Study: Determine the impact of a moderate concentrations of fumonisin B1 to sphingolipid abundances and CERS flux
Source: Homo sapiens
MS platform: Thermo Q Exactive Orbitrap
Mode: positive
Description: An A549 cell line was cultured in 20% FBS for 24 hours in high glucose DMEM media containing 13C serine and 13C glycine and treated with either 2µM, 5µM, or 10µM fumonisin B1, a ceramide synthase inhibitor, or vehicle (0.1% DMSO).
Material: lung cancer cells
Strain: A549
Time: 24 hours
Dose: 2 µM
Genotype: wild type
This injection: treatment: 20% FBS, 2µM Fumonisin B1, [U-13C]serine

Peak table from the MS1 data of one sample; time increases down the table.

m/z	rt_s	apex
1639.862	778	3.0e5
837.172	778	3.0e5
778.600	778	2.9e5
589.519	778	2.5e5
1569.264	778	2.4e5
836.168	778	2.3e5
1648.347	778	2.2e5
1230.502	778	2.1e5
734.527	778	2.0e5
803.665	778	1.9e5
1605.316	778	1.9e5
896.636	778	1.8e5
748.543	778	1.8e5
606.627	778	1.5e5
800.654	779	1.6e6
796.666	779	1.4e6
1077.311	779	6.6e5
762.592	779	4.6e5
1232.015	779	3.5e5
860.697	779	3.3e5
1242.006	779	3.1e5
399.251	779	2.0e5
639.571	779	2.0e5
792.568	779	1.8e5
846.705	779	1.8e5
879.669	779	1.7e5
845.702	779	1.5e5
870.635	779	3.6e5
1368.385	780	9.8e5
636.620	780	3.9e5
1406.182	780	2.2e5
1443.330	780	1.7e5
1254.277	780	4.0e5
704.517	780	1.9e5
1590.286	780	1.8e5
1440.321	780	1.6e5
1462.302	781	5.3e5
579.621	781	1.9e5
1002.850	781	1.5e5
608.625	781	1.9e6
591.621	781	1.5e6
313.274	781	1.4e6
626.636	781	1.2e6
1276.259	781	6.6e5
665.598	781	4.5e5
895.633	781	3.8e5
720.590	781	1.9e5
801.658	782	8.2e5
1218.132	782	4.6e5
648.618	782	4.1e5
855.668	782	3.7e5
748.576	782	2.5e5
607.470	782	2.5e5
624.557	782	2.0e5
1404.175	782	1.9e5
603.591	782	1.5e5
685.436	782	1.5e5
806.608	782	1.2e6
686.573	782	6.2e5
828.589	782	2.9e5
1589.286	782	1.8e5
750.545	782	1.7e5
691.527	782	1.5e5
633.582	783	9.1e5
920.647	783	1.8e5
552.572	783	1.8e5
796.584	783	8.0e5
854.665	784	5.5e5
893.626	784	3.7e5
868.730	784	1.9e5
782.285	784	1.6e5
792.709	785	3.5e5
910.787	785	3.1e5
786.684	785	2.0e5
669.547	785	2.0e5
818.564	785	1.7e5
854.605	785	2.4e5
890.818	786	7.9e5
940.740	786	5.3e5
745.595	786	2.8e5
1130.296	786	2.1e5
766.574	786	1.8e5
866.724	786	9.3e5
579.583	786	5.2e5
725.398	786	1.8e5
975.754	786	1.6e5
548.504	787	1.2e6
602.588	787	3.1e5
475.415	787	1.6e5
553.460	787	2.2e5
832.716	788	2.6e5
911.789	788	1.8e5
794.644	788	3.4e5
786.638	788	3.0e5
778.333	788	1.8e5
974.751	788	1.8e5
693.638	789	2.5e5
800.618	789	1.8e6
861.683	789	6.4e5
601.487	789	2.7e5
780.672	789	1.9e5
678.640	789	1.5e5
633.486	790	6.3e5
803.628	790	4.6e5
659.598	790	3.6e5
712.588	790	3.1e5
820.664	790	3.0e5
872.652	790	2.8e5
713.592	790	2.3e5
832.622	790	1.9e5
880.621	790	1.9e5
576.507	790	1.5e5
891.821	790	5.0e5
822.599	790	4.3e5
1212.036	790	4.1e5
798.684	790	4.1e5
595.530	790	4.0e5
864.693	790	2.5e5
828.706	790	2.0e5
836.722	790	2.0e5
662.573	791	4.9e5
829.709	791	3.1e5
494.530	791	2.4e5
628.603	791	1.0e6
811.668	791	8.7e5
646.614	791	6.9e5
668.596	791	4.0e5
887.790	791	1.6e5
645.546	792	1.9e5
738.734	792	1.9e5
802.624	792	1.0e6
670.602	792	2.0e5
788.654	793	3.8e5
669.599	793	2.2e5
864.646	793	1.5e6
904.746	793	3.7e5
1071.330	793	1.8e5
804.589	794	5.1e5
881.625	794	1.5e5
886.787	794	2.6e5
683.598	794	2.1e5
830.665	794	1.6e5
855.684	795	1.8e6
839.688	795	1.8e6
824.619	795	9.6e5
565.520	795	4.2e5
622.605	795	4.0e5
880.680	795	3.5e5
621.601	795	2.5e5
911.637	795	1.9e5
848.606	795	1.6e5
601.520	795	1.5e5
952.835	796	9.3e5
903.743	796	5.2e5
620.597	796	3.4e5
954.840	796	2.7e5
393.195	796	1.6e5
676.533	796	9.6e5
1206.300	796	2.5e5
641.587	796	2.2e5
1223.326	796	1.6e5
368.321	797	1.7e6
1488.246	797	2.3e5
1294.177	797	1.9e5
649.519	797	1.6e5
332.321	797	1.5e6
654.598	797	7.7e5
1298.130	797	3.8e5
659.553	797	3.4e5
869.657	797	2.3e5
905.749	797	1.8e5
908.634	797	1.7e5
630.620	798	7.7e5
1680.370	798	5.1e5
666.641	798	4.7e5
732.591	798	3.5e5
637.571	798	2.8e5
618.619	798	2.0e5
619.560	798	1.9e5
619.622	798	1.8e5
866.648	798	3.7e5
1678.363	798	2.7e5
1489.250	798	2.2e5
1656.379	798	2.1e5
659.502	798	1.5e5
686.201	798	1.5e5
852.640	799	9.4e5
793.713	799	2.3e5
910.637	799	1.8e5
804.650	799	1.7e5
355.070	799	1.6e5
643.528	799	1.5e6
998.819	799	1.1e6
868.656	799	4.7e5
857.714	799	4.4e5
784.624	799	2.9e5
754.693	799	1.6e5
953.838	800	7.2e5
849.683	800	6.2e5
855.712	800	2.8e5
